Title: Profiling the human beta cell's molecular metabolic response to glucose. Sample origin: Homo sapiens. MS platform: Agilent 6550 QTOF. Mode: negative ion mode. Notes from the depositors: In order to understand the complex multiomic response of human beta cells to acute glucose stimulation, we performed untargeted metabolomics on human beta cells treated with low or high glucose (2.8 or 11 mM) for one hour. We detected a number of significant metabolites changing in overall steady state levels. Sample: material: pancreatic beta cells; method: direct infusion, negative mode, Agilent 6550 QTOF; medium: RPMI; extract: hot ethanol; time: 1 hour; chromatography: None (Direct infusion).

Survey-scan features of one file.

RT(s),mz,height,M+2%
38,134.895,2.6e5,-
38,328.888,1.2e5,-
38,312.916,1.1e5,-
38,270.928,9.0e4,-
38,370.876,6.8e4,-
38,571.164,5.3e4,-
38,396.892,3.8e4,-
38,135.895,3.1e4,-
38,346.856,2.6e4,-
38,204.921,2.4e4,-
38,672.944,2.1e4,-
38,225.987,2.0e4,-
38,195.981,1.8e4,-
38,377.253,1.7e4,-
38,260.885,1.6e4,-
38,606.936,1.6e4,-
38,227.054,1.5e4,-
38,132.900,1.4e4,-
39,237.118,1.5e6,-
39,122.969,4.4e5,-
39,186.952,4.2e5,-
39,202.924,1.4e5,-
39,228.940,1.4e5,-
39,286.900,6.6e4,-
39,381.024,4.1e4,-
39,144.963,2.7e4,-
39,123.969,2.4e4,-
39,506.988,2.2e4,-
39,385.167,1.8e4,-
39,124.966,1.7e4,-
39,405.171,2.2e5,-
39,60.987,6.2e4,-
39,438.214,3.3e4,-
39,265.108,1.9e4,-
39,153.869,1.3e4,-
39,264.910,1.2e4,-
39,758.254,1.1e4,-
40,799.239,1.3e4,-
40,306.898,1.2e4,-
40,166.996,1.1e4,-
41,147.066,1.8e4,-
41,439.136,1.2e4,-
41,206.945,1.0e4,-
41,365.052,1.0e4,-
41,541.156,9.7e3,-
41,825.600,9.2e3,-
41,482.999,8.6e3,-
42,414.256,2.2e4,-
42,797.568,1.1e4,-
42,848.595,1.1e4,-
42,219.999,1.1e4,-
42,456.062,1.0e4,-
42,153.018,9.0e3,-
42,164.957,8.8e3,-
42,799.584,1.3e4,-
42,482.078,1.2e4,-
42,383.048,1.1e4,-
42,772.567,1.1e4,-
42,419.154,9.4e3,-
42,267.065,8.8e3,-
43,139.007,7.4e4,-
43,440.090,2.1e4,-
43,305.076,1.8e4,-
43,357.038,1.2e4,-
43,399.025,1.1e4,-
43,652.434,1.0e4,-
43,662.100,1.0e4,-
43,414.076,9.5e3,-
43,447.162,8.9e3,-
44,398.102,1.0e5,10
44,367.104,5.5e4,-
44,345.087,4.8e4,-
44,376.120,2.3e4,-
44,325.081,2.0e4,-
44,344.091,1.4e4,-
44,366.108,1.2e4,-
44,565.046,1.1e4,-
44,534.226,1.6e4,-
44,101.933,1.4e4,-
45,99.925,2.1e5,-
45,117.928,1.8e4,-
45,97.931,1.2e4,-
45,488.236,1.1e4,-
45,666.450,9.2e3,-
46,158.975,7.9e4,-
46,113.926,1.2e4,-
47,513.273,1.7e4,-
